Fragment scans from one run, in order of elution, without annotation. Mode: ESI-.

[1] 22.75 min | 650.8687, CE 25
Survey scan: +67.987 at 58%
strong (>30%): 174.9555 242.9446
medium (5-30%): 105.1312 131.9100 310.9306 442.8541 611.6700

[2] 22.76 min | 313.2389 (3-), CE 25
strong (>30%): 75.0067 97.4806 114.9350 244.8975 248.9732 313.2383
medium (5-30%): 97.4754 239.2737 435.5064

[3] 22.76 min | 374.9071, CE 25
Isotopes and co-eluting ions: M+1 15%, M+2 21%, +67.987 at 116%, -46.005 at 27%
strong (>30%): 102.9548 238.8793
medium (5-30%): 97.4777 128.2908 157.3183 203.5245 208.3596

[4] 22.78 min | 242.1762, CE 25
strong (>30%): 146.9601 174.9550 242.1758
medium (5-30%): 109.8571

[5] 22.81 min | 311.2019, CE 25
strong (>30%): 174.9553
medium (5-30%): 146.9599 282.8842

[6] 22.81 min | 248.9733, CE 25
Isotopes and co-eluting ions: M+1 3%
strong (>30%): 248.9731
weak (<5%): 112.9845

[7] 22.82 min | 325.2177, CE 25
strong (>30%): 325.2188
medium (5-30%): 92.9764 133.9704 143.9128 144.9419 203.2487 230.0806 232.7349 296.6738

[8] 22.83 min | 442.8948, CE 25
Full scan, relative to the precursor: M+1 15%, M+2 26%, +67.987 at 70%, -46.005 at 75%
strong (>30%): 76.9850 93.7496 97.4777 102.9556 114.5149 131.1507

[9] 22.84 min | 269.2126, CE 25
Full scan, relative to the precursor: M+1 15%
strong (>30%): 269.2124
medium (5-30%): 94.9210 200.8811 228.9480 248.1297

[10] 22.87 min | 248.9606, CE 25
strong (>30%): 112.9843

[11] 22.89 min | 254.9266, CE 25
strong (>30%): 186.9401
medium (5-30%): 78.9571 112.9845 154.1240 181.9767 229.9477

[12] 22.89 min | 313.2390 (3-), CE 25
strong (>30%): 75.0066 97.4744 97.4807 114.9351 244.8957 248.9732 313.2382 361.2743 417.1467 427.3174
medium (5-30%): 533.4465 751.1277

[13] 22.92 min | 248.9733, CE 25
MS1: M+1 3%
strong (>30%): 248.9731
weak (<5%): 112.9843

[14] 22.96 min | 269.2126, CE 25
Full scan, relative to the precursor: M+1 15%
strong (>30%): 269.2122
medium (5-30%): 80.0221 84.9434 91.1290 134.8297

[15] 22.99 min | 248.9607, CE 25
strong (>30%): 112.9844

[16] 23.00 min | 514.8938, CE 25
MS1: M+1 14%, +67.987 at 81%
strong (>30%): 174.9557 242.9431
medium (5-30%): 136.0400 165.0440 342.3397 346.0895 388.2788 503.2938

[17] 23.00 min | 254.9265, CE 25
strong (>30%): 186.9398
medium (5-30%): 78.9573 231.8250

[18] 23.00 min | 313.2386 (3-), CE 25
strong (>30%): 75.0068 97.4781 101.2221 114.9346 176.9097 244.8963 248.9741 313.2388 580.6208 580.6993 580.8178
medium (5-30%): 81.9835 93.3457 107.9993

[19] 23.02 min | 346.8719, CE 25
strong (>30%): 97.4767 248.9730 346.8737
medium (5-30%): 114.9346 141.4050 279.4290

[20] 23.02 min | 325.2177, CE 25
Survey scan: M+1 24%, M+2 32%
strong (>30%): 325.2174
medium (5-30%): 77.2353 100.6364 152.2867 237.4248 287.5257

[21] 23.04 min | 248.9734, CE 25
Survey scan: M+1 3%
strong (>30%): 248.9732
weak (<5%): 112.9844

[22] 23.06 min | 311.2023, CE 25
strong (>30%): 174.9552 311.1980
medium (5-30%): 146.9601 149.0960 241.0864
weak (<5%): 167.9157

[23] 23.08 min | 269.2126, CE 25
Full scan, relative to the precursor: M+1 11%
strong (>30%): 269.2121
medium (5-30%): 129.0234 201.7903 225.2219 259.2791

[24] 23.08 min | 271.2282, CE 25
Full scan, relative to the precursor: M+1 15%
strong (>30%): 271.2286
medium (5-30%): 84.9845

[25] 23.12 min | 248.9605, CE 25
strong (>30%): 112.9843

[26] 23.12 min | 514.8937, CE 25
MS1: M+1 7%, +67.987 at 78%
strong (>30%): 174.9551 242.9428
medium (5-30%): 82.3146 97.4791 176.4558

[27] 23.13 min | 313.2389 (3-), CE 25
strong (>30%): 75.0067 97.4797 114.9348 244.8963 248.9735 313.2398 914.1953
medium (5-30%): 91.3632 94.8942 140.9418 156.4986 359.2825 371.7898 439.3245 490.9661 569.7532 652.1534

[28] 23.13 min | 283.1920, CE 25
strong (>30%): 141.0864 215.7526 283.1928

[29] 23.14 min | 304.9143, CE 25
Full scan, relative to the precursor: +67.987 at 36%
strong (>30%): 174.9556
medium (5-30%): 146.9599 220.1371 276.9180

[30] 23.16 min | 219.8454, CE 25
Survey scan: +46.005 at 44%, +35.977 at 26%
strong (>30%): 219.8450
medium (5-30%): 86.8737 155.8284

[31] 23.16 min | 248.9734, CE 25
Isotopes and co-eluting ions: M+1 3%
strong (>30%): 248.9731
weak (<5%): 112.9843

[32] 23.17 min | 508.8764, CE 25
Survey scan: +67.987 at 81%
strong (>30%): 97.4788 174.9552 304.9152
medium (5-30%): 176.6205 247.1139 254.4445

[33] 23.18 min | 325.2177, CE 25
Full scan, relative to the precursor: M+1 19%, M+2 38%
strong (>30%): 325.2171
medium (5-30%): 75.9416 79.1099 125.0568 194.9019

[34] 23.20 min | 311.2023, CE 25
strong (>30%): 174.9552 311.1994
medium (5-30%): 146.9605
weak (<5%): 157.9768

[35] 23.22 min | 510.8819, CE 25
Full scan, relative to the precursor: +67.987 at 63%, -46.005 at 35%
strong (>30%): 82.8742 89.4853 97.4785 102.9551 183.3190

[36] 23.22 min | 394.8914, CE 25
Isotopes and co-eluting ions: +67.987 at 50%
strong (>30%): 97.4772 122.6249 146.9379 190.9279 210.9476

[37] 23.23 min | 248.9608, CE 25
strong (>30%): 112.9844

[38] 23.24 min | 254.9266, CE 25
strong (>30%): 186.9402
medium (5-30%): 78.9567 114.9752 230.9605

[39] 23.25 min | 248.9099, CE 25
strong (>30%): 112.9844

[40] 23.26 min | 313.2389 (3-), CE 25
strong (>30%): 75.0067 97.4771 114.9351 146.1753 244.8978 248.9736 313.2384
medium (5-30%): 113.0619 182.3882 217.7284 226.7923

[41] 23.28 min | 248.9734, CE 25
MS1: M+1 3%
strong (>30%): 248.9731
weak (<5%): 112.9842

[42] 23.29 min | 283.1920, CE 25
strong (>30%): 283.1924
medium (5-30%): 145.9738 240.1608

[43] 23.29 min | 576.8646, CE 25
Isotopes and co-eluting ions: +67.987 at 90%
strong (>30%): 118.9943 174.9550 185.2291 195.1107 304.9143

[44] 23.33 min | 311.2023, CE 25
strong (>30%): 174.9553 311.1980
medium (5-30%): 146.9609 175.9591

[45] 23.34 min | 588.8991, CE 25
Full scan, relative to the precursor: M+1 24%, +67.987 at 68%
strong (>30%): 88.1563 96.1921 97.4773 112.9838 127.7981 134.9091 216.6940 302.4560

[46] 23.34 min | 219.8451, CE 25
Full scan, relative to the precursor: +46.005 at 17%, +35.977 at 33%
strong (>30%): 219.8449
medium (5-30%): 92.9576 159.8932 160.8418

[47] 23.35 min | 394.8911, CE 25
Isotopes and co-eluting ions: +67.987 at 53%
strong (>30%): 106.8105 121.2092 146.9375 159.6283 190.9273 275.6615 349.4034

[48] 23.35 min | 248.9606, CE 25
strong (>30%): 112.9843

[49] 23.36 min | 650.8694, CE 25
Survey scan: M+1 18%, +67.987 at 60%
strong (>30%): 174.9561 242.9433 310.9289 421.2798
medium (5-30%): 387.6636 556.2634

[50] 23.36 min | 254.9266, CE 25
strong (>30%): 186.9401
medium (5-30%): 78.9572 240.1032

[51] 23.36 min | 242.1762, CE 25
strong (>30%): 174.9553 242.1754
medium (5-30%): 144.1641 146.9604 168.1332

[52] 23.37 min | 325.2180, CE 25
strong (>30%): 325.2164
medium (5-30%): 86.9811 291.8146

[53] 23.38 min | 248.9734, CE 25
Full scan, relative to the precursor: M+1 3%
strong (>30%): 248.9732
weak (<5%): 112.9842

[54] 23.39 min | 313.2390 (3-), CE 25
strong (>30%): 75.0066 97.4782 114.9347 244.8968 248.9733 313.2385
medium (5-30%): 88.0998 165.3531 172.3143 269.2110 412.2916 542.6162 644.0623

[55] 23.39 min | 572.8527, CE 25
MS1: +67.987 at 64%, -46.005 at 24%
strong (>30%): 183.9758 223.5281 242.6898 262.9427 457.5375

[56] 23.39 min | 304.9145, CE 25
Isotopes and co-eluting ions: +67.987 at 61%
strong (>30%): 174.9555
medium (5-30%): 78.6290 141.4618 146.9604 180.6816 185.4447 205.3128 300.4484

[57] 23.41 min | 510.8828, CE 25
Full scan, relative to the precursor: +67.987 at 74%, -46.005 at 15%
strong (>30%): 102.9551 300.2557 314.6836 467.1487

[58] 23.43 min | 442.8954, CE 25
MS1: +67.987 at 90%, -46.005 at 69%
strong (>30%): 76.7308 97.4770 102.9552 137.4536 151.2855 380.0611 438.6080

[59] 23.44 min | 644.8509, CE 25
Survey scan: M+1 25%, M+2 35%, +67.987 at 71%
strong (>30%): 304.9135 563.0182 580.9013
medium (5-30%): 188.1301 227.2281 267.3274 418.7257 435.4584 499.5182

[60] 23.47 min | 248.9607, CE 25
strong (>30%): 112.9843

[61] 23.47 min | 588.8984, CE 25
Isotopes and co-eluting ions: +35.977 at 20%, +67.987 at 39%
strong (>30%): 86.8026 97.4799 112.9843 153.0533 232.4285 248.9604

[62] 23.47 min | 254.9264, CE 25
strong (>30%): 186.9396
medium (5-30%): 78.9572 112.9844 129.0441 194.9727

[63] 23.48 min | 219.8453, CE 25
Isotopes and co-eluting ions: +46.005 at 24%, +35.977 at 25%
strong (>30%): 219.8452
medium (5-30%): 92.0002 98.1349 116.9059 203.2225

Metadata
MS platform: Thermo Q Exactive Orbitrap
Preparation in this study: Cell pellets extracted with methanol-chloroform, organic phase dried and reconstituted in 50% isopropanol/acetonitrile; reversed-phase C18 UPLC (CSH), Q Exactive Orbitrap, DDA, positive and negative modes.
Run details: method: negative ion mode; run type: pooled QC; sample source: Renal cancer cells (RCC4) Factor Value[Ion; material: Renal cancer cells (RCC4); chromatography: Reversed phase; ACQUITY UPLC CSH C18 (150 x 2.1mm,1.7um)
Study: Targeted Lipidomic Profiling of STBD1 Knockdown in Clear Cell Renal Carcinoma Cells
